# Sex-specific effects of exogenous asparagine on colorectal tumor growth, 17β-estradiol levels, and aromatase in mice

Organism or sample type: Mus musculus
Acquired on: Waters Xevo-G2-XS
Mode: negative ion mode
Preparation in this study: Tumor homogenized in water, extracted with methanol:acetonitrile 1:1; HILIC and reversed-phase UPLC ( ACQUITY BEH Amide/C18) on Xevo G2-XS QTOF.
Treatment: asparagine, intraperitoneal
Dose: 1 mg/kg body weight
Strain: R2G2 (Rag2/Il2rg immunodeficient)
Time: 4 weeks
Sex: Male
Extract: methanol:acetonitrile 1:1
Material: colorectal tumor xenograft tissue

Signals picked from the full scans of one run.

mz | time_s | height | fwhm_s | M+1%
762.572 | 198 | 1.4e3 | 3 | -
342.049 | 199 | 3.8e3 | 5 | 17
281.244 | 199 | 1.7e3 | 3 | -
248.971 | 199 | 5.7e3 | 9 | -
818.585 | 199 | 2.3e3 | 20 | -
403.022 | 200 | 2.5e3 | 3 | -
201.023 | 200 | 1.7e3 | 30 | -
257.173 | 200 | 1.6e3 | 6 | -
248.968 | 200 | 5.3e3 | 3 | 5
144.064 | 200 | 3.9e3 | 4 | -
761.576 | 200 | 2.6e3 | 11 | -
628.322 | 200 | 1.3e3 | 3 | 33
716.519 | 200 | 1.1e3 | 41 | -
626.311 | 201 | 1.8e3 | 2 | 31
742.535 | 201 | 1.8e3 | 56 | -
480.075 | 201 | 1.5e3 | 2 | -
248.971 | 201 | 5.4e3 | 39 | -
370.044 | 201 | 1.1e3 | 5 | -
726.176 | 201 | 1.8e3 | 3 | 39
458.096 | 202 | 4.0e3 | 5 | 25
283.260 | 202 | 1.4e3 | 4 | -
571.127 | 202 | 1.1e3 | 10 | -
1071.313 | 203 | 7.6e3 | 5 | 46
267.365 | 203 | 8.7e3 | 3 | -
330.069 | 204 | 1.4e3 | 11 | -
217.002 | 204 | 1.3e3 | 4 | -
573.108 | 204 | 1.1e3 | 5 | -
700.523 | 205 | 1.5e3 | 52 | -
1093.293 | 205 | 1.4e3 | 8 | 54
1073.311 | 205 | 1.1e3 | 5 | -
557.134 | 205 | 6.5e3 | 11 | -
303.046 | 206 | 1.1e3 | 11 | -
825.210 | 206 | 2.0e3 | 9 | 46
886.549 | 207 | 2.2e3 | 22 | -
558.136 | 207 | 1.7e3 | 10 | -
847.200 | 207 | 1.1e3 | 7 | -
216.999 | 208 | 1.6e3 | 7 | -
847.188 | 208 | 1.1e3 | 5 | -
835.528 | 208 | 3.1e3 | 12 | -
760.508 | 209 | 1.5e3 | 12 | -
724.366 | 209 | 1.2e3 | 3 | 42
716.526 | 210 | 1.1e3 | 4 | -
379.086 | 210 | 1.9e3 | 7 | -
379.081 | 211 | 2.1e3 | 4 | 17
115.019 | 211 | 2.1e3 | 14 | -
164.071 | 211 | 1.1e3 | 4 | -
293.031 | 212 | 4.6e3 | 4 | 18
307.032 | 212 | 2.2e3 | 5 | 12
222.011 | 212 | 1.6e3 | 9 | -
848.596 | 212 | 1.5e3 | 10 | 57
208.059 | 212 | 2.8e3 | 4 | 17
291.056 | 212 | 1.9e3 | 6 | 30
791.583 | 212 | 1.6e3 | 4 | 76
201.035 | 212 | 3.6e3 | 8 | 12
189.044 | 213 | 3.3e3 | 10 | -
791.592 | 213 | 1.6e3 | 3 | -
468.273 | 214 | 1.5e3 | 3 | 26
255.229 | 214 | 1.7e3 | 7 | -
791.585 | 214 | 1.3e3 | 8 | -
150.041 | 215 | 2.1e3 | 4 | -
216.999 | 215 | 1.2e3 | 3 | -
155.008 | 216 | 5.0e3 | 4 | -
111.019 | 216 | 6.8e3 | 4 | 5
925.516 | 216 | 3.9e3 | 3 | 48
923.500 | 216 | 2.2e3 | 3 | 49
156.010 | 216 | 1.2e3 | 73 | -
926.514 | 216 | 2.1e3 | 2 | 59
462.251 | 216 | 1.1e3 | 3 | -
790.553 | 217 | 1.3e3 | 23 | -
270.973 | 218 | 1.7e3 | 15 | -
792.572 | 218 | 1.2e3 | 14 | -
899.505 | 218 | 1.2e3 | 3 | 58
836.535 | 218 | 1.1e3 | 17 | -
266.085 | 218 | 2.1e3 | 3 | -
160.060 | 219 | 1.5e3 | 4 | -
744.550 | 219 | 1.2e3 | 14 | -
201.055 | 219 | 5.6e3 | 5 | 11
200.059 | 220 | 1.5e3 | 5 | -
155.044 | 220 | 2.5e3 | 2 | -
325.086 | 220 | 2.4e3 | 27 | 13
296.069 | 221 | 1.5e3 | 4 | 19
296.073 | 221 | 1.6e3 | 5 | -
409.233 | 221 | 2.6e3 | 11 | 24
887.558 | 222 | 1.1e3 | 21 | -
233.076 | 222 | 1.1e3 | 4 | -
129.016 | 222 | 2.4e3 | 4 | -
287.056 | 222 | 1.5e3 | 4 | 17
608.389 | 223 | 3.3e3 | 4 | 35
604.355 | 223 | 1.2e3 | 4 | 26
863.556 | 223 | 2.0e3 | 2 | -
606.376 | 223 | 3.2e3 | 4 | 39
98.023 | 224 | 1.4e3 | 9 | -
215.066 | 224 | 5.4e3 | 13 | -
176.000 | 224 | 5.1e3 | 10 | 8
249.078 | 224 | 2.6e3 | 3 | -
217.002 | 224 | 1.6e3 | 3 | -
863.559 | 225 | 1.9e3 | 21 | -
580.358 | 225 | 3.9e3 | 4 | 38
578.343 | 225 | 7.0e3 | 3 | 31
885.545 | 225 | 2.3e3 | 23 | -
